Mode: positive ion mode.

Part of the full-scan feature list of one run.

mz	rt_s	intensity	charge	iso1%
231.904	272	6.8e3	-	-
90.506	273	4.8e3	-	-
169.045	273	3.6e3	-	-
255.010	273	3.5e3	-	-
320.102	273	2.3e3	-	-
255.942	273	1.3e4	-	-
266.094	273	2.6e3	-	-
241.973	274	2.4e3	-	-
557.218	274	6.1e3	1	31
552.263	274	3.3e3	-	-
279.096	274	7.4e3	-	-
115.961	274	4.3e3	-	-
786.597	275	3.2e3	-	-
236.073	275	2.4e3	-	-
400.271	275	2.3e3	-	-
90.526	276	4.3e3	-	-
229.945	276	2.2e3	-	-
272.933	276	9.1e3	-	-
141.982	276	5.2e3	-	-
104.008	276	3.5e3	-	-
232.203	276	2.8e3	-	-
259.091	276	2.8e3	-	-
241.976	276	2.7e3	-	-
744.559	276	2.3e3	-	-
287.170	277	8.3e3	1	19
272.936	277	8.6e3	-	-
278.027	277	3.4e3	-	-
171.992	277	2.8e3	-	-
204.891	277	2.5e3	-	-
758.568	277	2.7e3	-	-
255.945	278	1.4e4	-	-
367.135	278	8.3e3	1	16
126.991	278	5.3e3	-	-
216.083	278	2.3e3	-	-
237.002	278	5.4e3	-	-
261.107	278	4.3e3	-	-
218.974	278	3.4e3	-	-
172.169	278	2.3e3	-	-
204.888	279	2.6e3	-	-
250.177	279	1.3e4	1	15
236.070	279	2.6e3	-	-
242.104	280	3.1e3	-	-
289.927	280	2.6e3	-	-
239.966	280	9.3e3	-	-
216.086	280	2.3e3	-	-
279.092	280	1.1e4	1	20
301.074	280	5.0e3	1	25
274.968	281	2.3e3	-	-
241.976	281	3.0e3	-	-
256.954	282	3.7e3	-	-
271.188	282	1.3e4	-	-
255.945	283	1.4e4	-	-
261.110	283	4.1e3	-	-
344.213	283	2.7e3	-	-
790.551	283	2.4e3	-	-
225.195	283	1.1e4	-	-
219.896	283	3.8e3	-	-
208.943	284	7.8e3	-	-
245.914	284	2.8e3	-	-
260.925	284	2.7e3	-	-
236.070	284	2.3e3	-	-
223.063	284	2.3e3	-	-
169.976	284	2.9e3	-	-
308.125	284	3.5e3	-	-
744.554	284	2.8e3	1	42
233.077	284	2.3e3	-	-
218.977	285	3.5e3	-	-
219.899	285	3.6e3	-	-
278.027	285	3.6e3	-	-
241.976	285	2.6e3	-	-
289.926	285	2.4e3	-	-
156.041	286	1.1e4	2	16
399.769	286	4.8e3	-	-
243.098	286	2.4e3	-	-
165.046	286	7.2e3	-	-
236.999	286	6.6e3	-	-
255.010	286	3.7e3	-	-
359.290	287	5.9e3	-	-
206.190	287	3.7e3	-	-
147.035	287	4.8e3	-	-
261.107	287	3.7e3	-	-
216.086	288	2.4e3	-	-
218.151	288	6.9e3	-	-
255.942	288	1.4e4	-	-
297.876	288	2.4e3	-	-
177.953	289	4.2e3	-	-
245.914	289	2.3e3	-	-
355.261	290	5.9e3	1	27
301.077	291	3.5e3	-	-
237.002	291	6.0e3	-	-
218.974	291	3.4e3	-	-
309.132	291	3.0e3	-	-
260.925	291	2.6e3	-	-
309.126	292	3.3e3	-	-
217.104	292	3.0e3	-	-
236.073	292	2.8e3	-	-
758.561	292	2.3e3	-	-
255.157	292	4.9e3	-	-
278.027	292	3.2e3	-	-
365.280	292	2.7e3	-	-
343.296	292	2.5e3	-	-
272.936	293	9.8e3	-	-
790.556	293	2.8e3	1	46
290.944	293	4.1e3	-	-
261.110	293	3.3e3	-	-
247.891	293	2.5e3	-	-
245.914	293	2.3e3	-	-
232.203	293	2.3e3	-	-
350.140	294	4.6e3	-	-
171.138	294	4.5e3	-	-
761.594	294	3.6e3	-	-
432.308	294	2.5e3	-	-
244.638	294	2.5e3	-	-
158.960	295	1.2e4	-	-
472.303	295	3.8e3	-	-
488.268	295	3.7e3	-	-
301.286	295	3.2e3	-	-
289.927	295	2.5e3	-	-
177.952	295	4.2e3	-	-
219.899	295	3.6e3	-	-
257.979	295	3.8e3	-	-
125.086	295	2.7e3	-	-
115.962	296	5.1e3	-	-
318.300	296	3.2e3	-	-
278.024	296	3.3e3	-	-
249.918	296	2.8e3	-	-
217.104	296	2.6e3	-	-
219.896	297	3.9e3	-	-
125.081	297	2.3e3	-	-
126.994	298	5.0e3	-	-
156.986	298	2.3e3	-	-
219.899	298	3.9e3	-	-
82.014	298	7.1e3	-	-
245.077	299	7.8e3	-	-
385.305	299	6.7e3	1	23
149.023	299	3.3e3	-	-
257.979	299	3.2e3	-	-
272.936	299	8.9e3	-	-
236.999	299	5.4e3	-	-
160.986	300	7.9e3	-	-
177.949	300	3.8e3	-	-
744.552	300	3.1e3	-	-
98.961	300	4.2e3	-	-
236.073	300	2.5e3	-	-
239.966	300	9.4e3	1	19
217.104	300	2.7e3	-	-
188.918	301	1.3e4	-	-
316.054	301	1.3e4	-	-
231.907	301	9.4e3	-	-
100.111	301	5.5e3	-	-
77.038	301	4.1e3	-	-
192.938	301	3.8e3	-	-
216.951	301	3.4e3	-	-
272.933	301	9.8e3	-	-
414.300	301	6.7e3	-	-
256.954	301	4.0e3	-	-
288.254	301	3.4e3	-	-
577.518	301	2.9e3	-	-
245.917	301	2.5e3	-	-
254.246	302	2.4e3	-	-
260.238	302	4.5e3	-	-
137.987	303	3.0e3	-	-
260.925	303	2.7e3	-	-
200.237	304	1.0e4	1	15
229.139	304	4.2e3	-	-
215.092	305	5.8e3	-	-
126.990	305	5.3e3	-	-
177.953	305	3.7e3	-	-
302.268	305	2.6e3	-	-
288.287	305	4.6e3	-	-
278.024	306	2.9e3	-	-
399.773	306	3.9e3	-	-
217.107	306	2.7e3	-	-
245.917	306	2.4e3	-	-
535.205	306	2.3e3	-	-
318.105	307	4.2e3	-	-
491.228	307	2.9e3	1	40
261.110	308	2.6e3	-	-
329.226	308	2.3e3	-	-
298.044	308	3.0e3	-	-
217.104	308	2.6e3	-	-
236.070	308	2.4e3	-	-
125.087	308	3.0e3	-	-
278.027	309	3.1e3	-	-
414.756	309	2.5e3	-	-
219.896	309	3.6e3	-	-
214.250	309	6.8e3	1	18
177.951	309	4.1e3	-	-
350.986	310	8.2e3	-	-
236.999	310	5.5e3	-	-
329.003	310	4.5e3	-	-
327.007	310	4.3e3	-	-
352.982	310	2.5e3	-	-
348.212	310	2.3e3	-	-
577.520	311	2.8e3	-	-
760.582	312	9.3e3	-	-
256.299	312	8.1e3	-	-
218.151	312	6.1e3	-	-
289.104	312	4.6e3	-	-
290.944	312	4.2e3	-	-
217.101	312	2.3e3	-	-
231.907	312	6.9e3	-	-
228.267	313	6.8e3	-	-
216.950	314	2.4e3	-	-
233.077	314	2.3e3	-	-
255.942	314	1.4e4	-	-
218.148	314	6.0e3	-	-
217.104	315	3.0e3	-	-
156.985	315	2.5e3	-	-
255.945	315	1.4e4	-	-
231.904	316	6.3e3	-	-
218.977	316	3.1e3	-	-
256.954	316	3.9e3	-	-
245.914	316	2.6e3	-	-
260.235	316	2.9e3	-	-
238.216	317	6.8e3	-	-
216.950	317	2.4e3	-	-
215.092	317	5.7e3	-	-
229.139	317	3.8e3	-	-
278.027	317	3.0e3	-	-
445.362	318	2.7e3	1	32
231.907	318	6.5e3	-	-
217.101	318	2.8e3	-	-
255.942	319	1.3e4	-	-
174.127	319	4.3e3	1	15
280.263	320	3.8e3	-	-
413.341	320	2.5e3	-	-
209.189	320	3.8e3	-	-
242.285	321	2.6e3	-	-
231.904	321	5.8e3	-	-
168.026	321	4.3e3	-	-
229.142	322	3.5e3	-	-
453.172	322	4.7e3	-	-
245.914	323	2.3e3	-	-
241.976	323	2.8e3	-	-
184.985	323	2.7e3	-	-
257.975	323	3.3e3	-	-
219.899	323	3.3e3	-	-
169.976	323	2.4e3	-	-
239.966	324	9.5e3	1	18
231.907	324	6.1e3	-	-
261.107	324	2.8e3	-	-
255.942	324	1.3e4	-	-
167.548	324	4.6e3	-	-
217.104	325	3.3e3	-	-
273.951	325	3.0e3	-	-
760.579	325	9.9e3	-	-
453.166	325	7.4e3	1	25
415.210	325	7.2e3	1	29
514.318	325	3.2e3	1	37
229.139	326	4.1e3	-	-
219.896	326	3.3e3	-	-
111.010	326	3.0e3	-	-
278.027	326	2.9e3	-	-
218.974	326	2.8e3	-	-
245.917	326	2.6e3	-	-
362.168	327	3.2e3	-	-
362.173	327	3.2e3	-	-
160.986	327	7.1e3	-	-
238.109	328	6.7e3	-	-
279.092	328	8.6e3	-	-
744.543	328	2.7e3	-	-
350.256	328	2.3e3	-	-
278.024	328	2.9e3	-	-
463.256	328	2.3e3	-	-
168.024	329	4.0e3	-	-
395.326	329	4.2e3	-	-
337.233	329	5.4e3	1	23
223.990	330	2.5e3	-	-
273.951	330	3.3e3	-	-
233.077	330	2.5e3	-	-
311.147	330	2.4e3	-	-
316.055	331	1.4e4	-	-
318.877	331	1.3e4	-	-
231.909	331	1.0e4	-	-
280.096	331	8.2e3	-	-
100.111	331	5.5e3	-	-
229.143	331	4.2e3	-	-
192.939	331	4.2e3	-	-
77.038	331	3.3e3	-	-
302.079	331	2.5e3	-	-
370.350	331	2.4e3	-	-
279.910	331	2.4e3	-	-
217.107	331	3.0e3	-	-
261.107	331	2.7e3	-	-
241.976	331	2.5e3	-	-
539.208	331	1.4e4	1	24
463.258	331	2.3e3	-	-
282.907	332	3.7e3	-	-
260.925	332	2.7e3	-	-
318.300	333	1.2e4	1	20
272.200	333	3.3e3	-	-
219.899	333	3.2e3	-	-
459.380	333	8.0e3	1	32
219.896	333	3.3e3	-	-
177.955	333	3.2e3	-	-
478.327	333	2.3e3	-	-
272.936	334	8.5e3	-	-
245.917	334	2.3e3	-	-
126.990	334	5.2e3	-	-
278.027	334	3.0e3	-	-
606.552	334	2.8e3	-	-
628.536	334	2.5e3	-	-
577.518	335	3.1e3	1	47
298.044	335	2.6e3	-	-
231.904	335	5.7e3	-	-
125.083	335	3.6e3	-	-
177.954	335	3.2e3	-	-
455.382	335	1.1e4	1	27
257.975	335	3.2e3	-	-
298.040	335	2.5e3	-	-
218.974	336	2.7e3	-	-
252.116	336	2.4e3	-	-
256.954	337	4.1e3	-	-
217.104	337	3.4e3	-	-
375.212	337	3.2e3	-	-
241.976	337	2.4e3	-	-
175.132	337	7.7e3	-	-
103.075	337	2.7e3	-	-
604.536	337	2.4e3	-	-
761.585	337	4.7e3	-	-
156.986	337	2.4e3	-	-
468.308	338	1.4e4	1	24
104.106	338	4.1e3	-	-
253.629	338	3.5e3	-	-
321.138	338	2.9e3	-	-
170.096	338	2.4e3	-	-
219.896	339	3.0e3	-	-
400.270	339	2.3e3	-	-
263.201	339	4.5e3	-	-
447.381	339	2.6e3	-	-
272.933	340	8.4e3	-	-
278.024	340	3.0e3	-	-
606.549	340	2.5e3	-	-
216.086	340	2.6e3	-	-
249.918	340	2.5e3	-	-
289.927	340	2.2e3	-	-
350.255	341	5.4e3	-	-
257.975	341	3.2e3	-	-
384.295	341	3.7e3	1	25
389.252	341	3.5e3	-	-
446.311	341	3.0e3	-	-
463.260	341	2.3e3	-	-
542.324	341	3.8e3	1	31
606.557	341	2.7e3	-	-
228.267	341	4.8e3	-	-
282.903	341	4.3e3	-	-
112.005	342	3.0e3	-	-
577.518	342	3.0e3	-	-
229.942	342	2.4e3	-	-
273.951	342	2.8e3	-	-
272.936	343	8.5e3	-	-
245.914	343	2.3e3	-	-
255.010	343	3.1e3	-	-
215.924	343	2.3e3	-	-
300.289	343	7.3e3	1	18
322.270	343	3.2e3	-	-
257.979	344	3.3e3	-	-
289.139	345	1.3e4	1	16
441.209	345	3.8e3	-	-
625.245	345	3.5e3	1	36
245.917	345	2.3e3	-	-
577.521	346	3.1e3	-	-
272.933	346	8.5e3	-	-
452.275	347	8.7e3	1	23
242.285	347	3.9e3	-	-
288.270	347	2.7e3	-	-
374.325	347	2.3e3	-	-
231.907	347	6.1e3	-	-
301.074	347	3.8e3	-	-
240.267	347	2.7e3	-	-
414.756	348	2.9e3	-	-
744.552	348	2.3e3	1	46
266.638	348	1.1e4	2	28
104.107	348	1.0e4	-	-
516.307	348	3.1e3	-	-
273.955	349	2.9e3	-	-
437.188	349	2.8e3	-	-
258.278	349	9.6e3	1	20
177.955	350	2.9e3	-	-
219.896	350	2.8e3	-	-
255.193	350	7.2e3	-	-
606.560	350	2.6e3	-	-
278.027	350	2.6e3	-	-
257.975	351	3.2e3	-	-
604.544	351	2.5e3	-	-
282.903	351	4.2e3	-	-
758.567	351	2.4e3	-	-
256.299	351	5.5e3	1	19
229.139	351	4.2e3	-	-
231.907	352	6.4e3	-	-
343.245	352	5.1e3	-	-
437.191	352	3.2e3	-	-
321.263	352	3.0e3	-	-
628.537	352	2.4e3	-	-
73.532	352	5.0e3	-	-
215.924	352	2.3e3	-	-
302.304	352	3.0e3	-	-
369.345	353	2.7e3	-	-
278.024	353	2.7e3	-	-
